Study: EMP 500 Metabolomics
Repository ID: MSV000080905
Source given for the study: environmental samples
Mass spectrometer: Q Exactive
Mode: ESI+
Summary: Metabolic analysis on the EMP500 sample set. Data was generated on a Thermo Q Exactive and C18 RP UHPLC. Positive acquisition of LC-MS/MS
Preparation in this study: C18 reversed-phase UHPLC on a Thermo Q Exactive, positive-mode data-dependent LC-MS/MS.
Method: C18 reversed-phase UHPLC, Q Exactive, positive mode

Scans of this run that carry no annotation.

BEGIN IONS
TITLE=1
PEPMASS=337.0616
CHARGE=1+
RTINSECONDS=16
80.9480 71
82.9450 91
132.0032 157
138.0525 64
175.0454 70
178.0086 51
203.0766 136
204.0244 266
217.0562 50
221.0876 52
233.0509 52
247.0664 60
279.0558 159
337.0616 999
END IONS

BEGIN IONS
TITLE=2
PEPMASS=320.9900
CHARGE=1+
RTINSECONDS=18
80.9480 196
82.9450 136
144.0633 30
157.0610 38
205.0684 999
206.0715 35
236.9727 25
263.0140 41
284.9967 29
303.0059 65
END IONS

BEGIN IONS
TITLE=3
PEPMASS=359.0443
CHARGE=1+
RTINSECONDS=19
62.9821 62
80.9480 47
132.0029 58
138.0528 41
178.0081 45
199.9907 133
204.0244 103
255.0321 65
257.0476 53
269.0481 433
287.0587 155
301.0375 121
315.0532 45
359.0437 999
END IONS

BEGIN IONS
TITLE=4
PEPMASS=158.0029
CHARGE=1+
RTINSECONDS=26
55.9349 219
78.9973 84
84.9599 127
90.9478 54
97.0076 407
106.9920 423
111.9686 80
125.0026 999
125.9613 60
128.9508 189
135.9452 104
145.0335 236
146.9615 166
153.9560 88
END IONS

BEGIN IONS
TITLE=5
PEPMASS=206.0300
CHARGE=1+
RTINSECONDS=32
56.9654 74
69.0338 58
76.0760 49
76.9542 43
84.9599 61
116.0533 52
130.0181 294
148.0287 84
160.0285 213
178.0387 999
196.0493 335
206.0328 182
END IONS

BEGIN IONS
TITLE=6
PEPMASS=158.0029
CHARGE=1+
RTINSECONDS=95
55.9349 279
74.9313 65
78.9972 65
88.9685 53
90.9477 53
97.0077 400
106.9920 408
107.9504 48
125.0026 999
125.9610 75
128.9508 259
135.9453 150
146.9614 220
153.9561 120
END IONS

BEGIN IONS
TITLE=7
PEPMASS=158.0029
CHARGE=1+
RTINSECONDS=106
55.9349 266
72.9374 46
74.9311 78
78.9973 73
88.9685 47
90.9478 56
97.0076 353
106.9920 353
125.0026 999
125.9611 71
128.9508 254
135.9455 113
146.9614 170
153.9562 90
END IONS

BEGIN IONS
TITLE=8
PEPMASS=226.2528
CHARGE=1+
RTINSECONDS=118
84.9597 139
90.9766 114
105.0340 70
123.1164 66
124.1202 61
143.9969 122
144.9931 69
146.1143 60
161.9700 65
162.0072 305
163.0026 78
167.7947 67
207.1363 55
226.2532 999
END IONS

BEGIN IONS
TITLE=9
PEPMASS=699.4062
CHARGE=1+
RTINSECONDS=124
67.0412 56
123.1168 320
145.0502 78
202.1075 999
216.1231 467
240.9925 81
268.7306 68
298.2016 81
699.4057 100
END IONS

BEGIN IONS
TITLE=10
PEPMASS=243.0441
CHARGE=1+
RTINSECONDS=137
56.9654 36
132.0761 22
143.9209 24
179.0014 133
197.0120 999
215.0231 404
216.0265 31
220.0281 29
220.9059 26
END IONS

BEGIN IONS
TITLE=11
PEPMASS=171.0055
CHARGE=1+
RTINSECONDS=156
90.9032 109
99.0034 102
122.0192 578
130.9663 54
131.9300 99
132.0037 218
148.9771 157
149.9404 316
150.0142 999
END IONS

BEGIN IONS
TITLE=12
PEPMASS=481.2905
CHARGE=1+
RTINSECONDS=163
80.9482 45
133.8428 30
155.0814 999
335.9187 25
481.2910 918
END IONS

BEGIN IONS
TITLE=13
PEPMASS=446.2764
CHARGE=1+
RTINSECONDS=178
80.9481 46
89.0596 29
136.0618 999
427.3024 32
446.2765 308
END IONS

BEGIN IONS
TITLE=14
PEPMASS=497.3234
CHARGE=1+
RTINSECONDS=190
83.0856 49
91.0554 27
121.1204 25
155.0816 999
156.0847 40
199.9602 28
340.6820 26
497.3212 903
END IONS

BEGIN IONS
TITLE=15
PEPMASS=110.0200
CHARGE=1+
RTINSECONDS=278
72.9373 30
77.9989 81
86.0065 35
87.0041 999
88.0042 83
90.9477 22
96.0093 111
97.0095 45
END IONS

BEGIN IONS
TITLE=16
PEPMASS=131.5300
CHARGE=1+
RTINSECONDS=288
77.9989 69
78.9988 33
86.0965 112
87.0041 908
88.0043 999
89.0020 199
96.0093 109
97.0096 629
98.0072 141
106.0147 34
113.9637 289
115.9641 226
116.9720 41
117.9595 46
END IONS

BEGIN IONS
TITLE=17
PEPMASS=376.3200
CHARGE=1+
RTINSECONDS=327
80.9480 154
82.9451 43
90.9767 40
104.9158 23
116.9885 23
297.7174 25
376.3190 999
END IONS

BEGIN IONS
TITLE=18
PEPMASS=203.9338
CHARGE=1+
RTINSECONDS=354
59.9626 20
82.0061 23
113.9635 25
121.0158 77
121.0762 50
122.0714 31
133.1024 23
138.0544 30
139.0268 218
162.0428 999
162.1028 114
162.9073 402
163.0864 38
END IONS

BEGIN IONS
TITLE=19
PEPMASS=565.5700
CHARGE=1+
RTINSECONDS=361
51.0576 39
242.0379 45
281.2947 398
282.2786 999
299.3058 231
309.3256 322
310.3094 981
311.2914 300
322.9337 45
327.3371 174
328.3398 73
481.0889 48
560.4272 49
565.5663 82
END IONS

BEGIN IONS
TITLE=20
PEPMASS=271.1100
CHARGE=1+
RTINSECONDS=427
124.0872 517
157.1755 471
225.1080 541
230.1406 999
231.1245 588
END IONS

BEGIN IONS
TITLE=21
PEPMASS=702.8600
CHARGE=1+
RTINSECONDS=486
54.9481 33
69.9126 27
75.8896 27
90.9767 490
158.9643 542
226.9516 999
253.1160 40
265.0219 34
317.6801 38
362.9257 159
END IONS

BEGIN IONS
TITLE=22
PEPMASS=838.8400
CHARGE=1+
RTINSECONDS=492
90.9766 444
158.9642 507
226.9516 999
227.9549 22
294.9382 40
362.9266 174
430.9137 116
END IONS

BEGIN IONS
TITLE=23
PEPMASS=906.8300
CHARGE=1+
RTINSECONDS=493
90.9766 318
158.9642 448
226.9516 999
294.9379 35
362.9268 202
430.9134 158
498.8999 20
END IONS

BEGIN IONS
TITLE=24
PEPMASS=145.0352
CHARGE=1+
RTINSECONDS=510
56.9652 36
62.9294 20
84.9598 999
85.9631 22
97.0076 25
99.0440 24
102.9703 227
120.9808 116
121.9662 111
122.0193 406
END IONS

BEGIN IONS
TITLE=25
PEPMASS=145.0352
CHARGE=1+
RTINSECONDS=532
56.9652 33
84.9598 999
85.0284 21
85.9632 23
97.0077 21
99.0441 42
102.9703 259
120.9809 119
121.9662 34
122.0193 318
END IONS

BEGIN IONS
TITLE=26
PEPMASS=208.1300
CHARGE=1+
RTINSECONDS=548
60.0813 25
84.9598 999
102.9704 186
120.9809 80
125.9861 163
143.9967 383
149.0597 414
150.0653 28
162.0073 28
174.9841 30
184.9694 119
202.9630 28
203.9383 37
208.1336 270
END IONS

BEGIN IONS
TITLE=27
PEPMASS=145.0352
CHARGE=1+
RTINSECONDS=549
56.9652 34
84.9598 999
85.9630 24
97.0076 31
99.0441 36
102.9703 247
120.9808 108
121.9661 38
122.0192 479
END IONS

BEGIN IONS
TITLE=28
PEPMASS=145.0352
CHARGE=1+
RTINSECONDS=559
56.9652 41
84.9598 999
85.9631 28
97.0075 35
99.0440 38
102.9703 245
120.9808 104
121.9662 38
122.0192 484
END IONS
